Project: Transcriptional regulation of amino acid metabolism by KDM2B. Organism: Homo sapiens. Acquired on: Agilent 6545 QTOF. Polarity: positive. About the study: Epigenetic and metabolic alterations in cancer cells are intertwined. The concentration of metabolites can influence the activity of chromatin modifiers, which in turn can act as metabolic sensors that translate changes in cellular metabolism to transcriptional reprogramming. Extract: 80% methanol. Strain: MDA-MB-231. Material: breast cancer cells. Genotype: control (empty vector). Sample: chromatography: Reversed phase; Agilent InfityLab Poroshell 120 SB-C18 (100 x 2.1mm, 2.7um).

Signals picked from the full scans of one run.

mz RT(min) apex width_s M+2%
91.039 6.42 3.0e5 92 -
318.085 6.42 2.7e5 3 -
104.963 6.42 2.5e5 92 -
198.112 6.42 1.8e5 4 -
136.021 6.43 3.2e5 4 -
167.117 6.45 3.0e5 4 -
149.997 6.45 1.8e5 305 -
116.071 6.49 1.5e6 652 -
701.333 6.50 5.9e5 5 -
341.116 6.50 4.4e5 4 -
194.117 6.50 4.3e5 107 -
213.159 6.51 1.9e5 33 -
497.000 6.51 1.8e5 4 -
420.318 6.52 4.4e5 49 -
661.998 6.52 3.2e5 4 -
433.330 6.52 2.8e5 135 -
235.180 6.54 8.7e5 12 -
786.163 6.54 4.2e5 8 8
392.181 6.55 1.1e6 4 3
502.323 6.55 5.9e5 4 4
465.377 6.55 1.9e5 51 -
528.289 6.56 6.2e5 4 -
528.038 6.56 5.7e5 4 -
703.713 6.56 4.3e5 4 -
304.165 6.57 1.1e6 3 -
297.126 6.57 3.9e5 4 -
252.122 6.58 4.9e5 4 -
260.149 6.58 3.5e5 39 -
364.186 6.58 1.8e5 4 -
180.101 6.60 2.1e5 26 -
313.121 6.60 1.8e5 4 -
301.186 6.61 1.0e6 5 -
632.800 6.62 5.2e5 5 -
358.105 6.63 2.0e5 4 -
304.174 6.64 6.1e5 36 -
332.206 6.64 5.7e5 26 -
311.126 6.64 2.5e5 5 -
91.055 6.68 4.5e5 4 -
663.386 6.69 5.2e5 5 -
332.447 6.69 3.0e5 4 -
